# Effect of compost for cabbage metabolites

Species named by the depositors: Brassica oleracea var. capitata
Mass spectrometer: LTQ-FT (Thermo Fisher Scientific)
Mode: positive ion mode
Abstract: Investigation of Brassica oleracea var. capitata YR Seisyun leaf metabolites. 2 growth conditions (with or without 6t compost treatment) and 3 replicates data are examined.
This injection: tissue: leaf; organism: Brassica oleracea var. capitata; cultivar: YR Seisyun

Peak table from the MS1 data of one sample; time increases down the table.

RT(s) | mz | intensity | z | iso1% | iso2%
787 | 538.126 | 2.1e4 | - | - | -
787 | 268.061 | 1.0e4 | - | - | -
787 | 198.185 | 9.1e3 | - | - | -
790 | 1104.703 | 9.8e3 | - | - | -
790 | 308.269 | 8.5e3 | - | - | -
792 | 381.035 | 1.9e4 | - | - | -
792 | 274.006 | 1.4e4 | - | - | -
792 | 405.200 | 8.0e3 | - | - | -
792 | 405.208 | 6.9e3 | - | - | -
795 | 236.184 | 4.1e4 | - | - | -
795 | 391.284 | 1.0e4 | - | - | -
795 | 189.018 | 7.8e3 | - | - | -
797 | 1139.650 | 1.4e4 | - | - | -
799 | 143.118 | 6.7e3 | - | - | -
801 | 266.232 | 3.5e4 | - | - | -
804 | 470.356 | 2.3e4 | - | - | -
806 | 810.938 | 1.2e4 | - | - | -
806 | 198.185 | 9.0e3 | - | - | -
808 | 189.015 | 8.8e3 | - | - | -
810 | 818.412 | 1.5e4 | - | - | -
810 | 195.087 | 1.3e4 | - | - | -
810 | 188.019 | 1.1e4 | - | - | -
810 | 811.904 | 9.0e3 | - | - | -
810 | 304.646 | 6.7e3 | - | - | -
812 | 249.206 | 1.8e4 | - | - | -
812 | 274.006 | 1.4e4 | - | - | -
814 | 508.148 | 1.6e4 | - | - | -
814 | 268.061 | 1.0e4 | - | - | -
814 | 308.269 | 8.6e3 | - | - | -
814 | 380.037 | 8.4e3 | - | - | -
817 | 382.029 | 1.4e4 | - | - | -
817 | 224.011 | 8.1e3 | - | - | -
817 | 810.955 | 6.6e3 | - | - | -
819 | 611.214 | 6.8e3 | - | - | -
821 | 304.646 | 7.3e3 | - | - | -
821 | 611.264 | 7.2e3 | - | - | -
823 | 360.132 | 4.0e4 | - | - | -
823 | 325.137 | 3.5e4 | - | - | -
823 | 198.185 | 1.2e4 | - | - | -
823 | 607.264 | 8.5e3 | - | - | -
825 | 1119.647 | 7.8e3 | - | - | -
825 | 324.206 | 7.7e3 | - | - | -
827 | 540.946 | 3.9e4 | - | - | -
827 | 381.035 | 1.9e4 | - | - | -
827 | 223.473 | 9.0e3 | - | - | -
827 | 495.113 | 7.8e3 | - | - | -
830 | 308.000 | 1.3e4 | - | - | -
830 | 308.269 | 9.9e3 | - | - | -
832 | 610.305 | 6.7e3 | - | - | -
834 | 1146.752 | 3.1e4 | 1 | 71 | -
836 | 310.077 | 2.2e4 | - | - | -
836 | 224.185 | 1.5e4 | - | - | -
836 | 1125.684 | 8.4e3 | - | - | -
841 | 294.263 | 1.1e4 | - | - | -
841 | 195.088 | 9.6e3 | - | - | -
843 | 224.186 | 1.2e4 | - | - | -
843 | 380.039 | 8.9e3 | - | - | -
845 | 425.070 | 1.4e4 | - | - | -
845 | 391.284 | 1.1e4 | - | - | -
845 | 443.101 | 7.5e3 | - | - | -
847 | 1118.644 | 1.4e4 | - | - | -
849 | 382.029 | 1.9e4 | - | - | -
849 | 267.097 | 1.2e4 | - | - | -
849 | 540.593 | 7.6e3 | - | - | -
851 | 408.044 | 3.0e4 | - | - | -
851 | 328.081 | 2.4e4 | - | - | -
851 | 489.160 | 2.1e4 | - | - | -
851 | 551.351 | 2.1e4 | 2 | 69 | -
851 | 502.990 | 2.0e4 | - | - | -
851 | 249.206 | 1.8e4 | - | - | -
851 | 310.071 | 1.3e4 | - | - | -
851 | 1033.345 | 1.2e4 | - | - | -
851 | 1016.318 | 1.2e4 | - | - | -
851 | 1013.932 | 1.1e4 | 2 | 103 | -
851 | 866.163 | 1.0e4 | - | - | -
851 | 189.018 | 9.3e3 | - | - | -
851 | 239.212 | 6.8e3 | - | - | -
853 | 442.085 | 1.1e4 | - | - | -
853 | 1121.730 | 9.1e3 | - | - | -
858 | 381.035 | 2.0e4 | - | - | -
860 | 365.191 | 1.4e4 | - | - | -
860 | 811.440 | 8.6e3 | - | - | -
862 | 320.133 | 2.1e4 | - | - | -
862 | 198.185 | 1.2e4 | - | - | -
862 | 405.197 | 1.1e4 | - | - | -
864 | 470.356 | 2.4e4 | - | - | -
864 | 469.347 | 8.0e3 | - | - | -
864 | 495.113 | 7.7e3 | - | - | -
866 | 236.184 | 3.8e4 | - | - | -
866 | 195.087 | 9.7e3 | - | - | -
866 | 274.006 | 9.1e3 | - | - | -
868 | 337.160 | 2.6e4 | - | - | -
868 | 188.019 | 1.3e4 | - | - | -
868 | 834.908 | 7.4e3 | - | - | -
871 | 1123.676 | 3.6e4 | - | - | -
871 | 818.412 | 1.7e4 | - | - | -
871 | 1125.682 | 9.0e3 | - | - | -
877 | 811.903 | 1.3e4 | - | - | -
879 | 810.398 | 4.1e4 | 1 | 61 | -
879 | 385.105 | 2.7e4 | - | - | -
879 | 223.467 | 9.8e3 | - | - | -
879 | 304.646 | 8.6e3 | - | - | -
881 | 1266.771 | 4.3e4 | 1 | 80 | -
881 | 1495.832 | 2.4e4 | - | - | -
881 | 223.470 | 1.5e4 | - | - | -
881 | 379.029 | 1.4e4 | - | - | -
881 | 405.447 | 1.1e4 | - | - | -
881 | 166.088 | 1.1e4 | - | - | -
881 | 609.233 | 1.1e4 | - | - | -
883 | 224.185 | 1.8e4 | - | - | -
883 | 1140.656 | 1.4e4 | - | - | -
888 | 309.997 | 1.0e4 | - | - | -
888 | 189.017 | 8.4e3 | - | - | -
891 | 465.063 | 3.3e4 | - | - | -
891 | 482.075 | 2.5e4 | - | - | -
891 | 482.083 | 2.3e4 | - | - | -
891 | 385.096 | 1.8e4 | - | - | -
891 | 249.206 | 1.7e4 | - | - | -
893 | 236.184 | 4.7e4 | - | - | -
895 | 429.132 | 2.6e4 | - | - | -
895 | 379.044 | 6.6e3 | - | - | -
900 | 612.289 | 8.6e3 | - | - | -
902 | 294.263 | 1.3e4 | - | - | -
902 | 195.087 | 1.2e4 | - | - | -
902 | 559.362 | 6.6e3 | - | - | -
904 | 324.206 | 1.0e4 | - | - | -
904 | 613.211 | 6.8e3 | - | - | -
906 | 379.034 | 1.2e4 | - | - | -
906 | 220.114 | 8.6e3 | - | - | -
906 | 143.118 | 7.3e3 | - | - | -
908 | 1119.648 | 9.1e3 | - | - | -
908 | 221.092 | 9.1e3 | - | - | -
910 | 266.232 | 3.7e4 | - | - | -
910 | 540.604 | 9.5e3 | - | - | -
915 | 354.070 | 4.3e4 | - | - | -
915 | 381.035 | 2.4e4 | - | - | -
915 | 746.234 | 2.0e4 | - | - | -
915 | 188.019 | 1.5e4 | - | - | -
915 | 224.185 | 1.4e4 | - | - | -
915 | 495.114 | 1.2e4 | - | - | -
915 | 493.116 | 1.0e4 | - | - | -
915 | 308.000 | 1.0e4 | - | - | -
917 | 189.015 | 1.1e4 | - | - | -
919 | 266.232 | 3.4e4 | - | - | -
919 | 469.339 | 6.7e3 | - | - | -
923 | 1140.655 | 9.8e3 | - | - | -
923 | 810.954 | 7.6e3 | - | - | -
923 | 391.283 | 7.3e3 | - | - | -
923 | 405.200 | 6.7e3 | - | - | -
928 | 188.016 | 1.7e4 | - | - | -
928 | 224.185 | 1.5e4 | - | - | -
928 | 117.590 | 7.9e3 | - | - | -
928 | 611.263 | 7.0e3 | - | - | -
928 | 223.469 | 6.8e3 | - | - | -
932 | 811.376 | 1.5e4 | 2 | 53 | -
932 | 309.997 | 1.3e4 | - | - | -
932 | 1125.682 | 1.0e4 | - | - | -
932 | 195.087 | 7.5e3 | - | - | -
934 | 551.852 | 1.4e4 | - | - | -
936 | 158.081 | 1.1e4 | - | - | -
936 | 199.108 | 9.6e3 | - | - | -
938 | 625.275 | 1.8e4 | - | - | -
938 | 308.000 | 1.3e4 | - | - | -
938 | 641.270 | 1.2e4 | - | - | -
938 | 198.185 | 9.7e3 | - | - | -
938 | 189.019 | 7.7e3 | - | - | -
941 | 609.291 | 3.5e4 | 1 | 33 | -
941 | 1139.652 | 1.5e4 | - | - | -
941 | 726.359 | 7.4e3 | - | - | -
941 | 1101.735 | 7.3e3 | 1 | 57 | -
943 | 613.211 | 7.6e3 | - | - | -
945 | 308.000 | 1.2e4 | - | - | -
947 | 199.029 | 1.1e4 | - | - | -
947 | 324.207 | 1.0e4 | - | - | -
947 | 811.903 | 9.7e3 | - | - | -
947 | 229.154 | 8.3e3 | - | - | -
949 | 381.035 | 2.3e4 | - | - | -
949 | 392.148 | 1.6e4 | - | - | -
949 | 224.185 | 1.3e4 | - | - | -
949 | 294.264 | 1.3e4 | - | - | -
949 | 380.039 | 1.0e4 | - | - | -
951 | 382.029 | 1.7e4 | - | - | -
954 | 810.938 | 1.1e4 | - | - | -
954 | 612.289 | 8.7e3 | - | - | -
956 | 812.419 | 1.0e4 | - | - | -
958 | 249.206 | 1.8e4 | - | - | -
958 | 405.196 | 1.0e4 | - | - | -
958 | 256.171 | 6.7e3 | - | - | -
960 | 188.016 | 1.6e4 | - | - | -
960 | 223.465 | 9.9e3 | - | - | -
960 | 559.363 | 7.2e3 | - | - | -
962 | 1147.755 | 2.4e4 | - | - | -
962 | 324.206 | 8.0e3 | - | - | -
964 | 540.946 | 3.6e4 | - | - | -
964 | 382.029 | 1.5e4 | - | - | -
964 | 379.044 | 8.0e3 | - | - | -
964 | 607.264 | 7.4e3 | - | - | -
964 | 818.397 | 7.0e3 | - | - | -
967 | 439.087 | 2.3e4 | - | - | -
967 | 324.093 | 2.2e4 | - | - | -
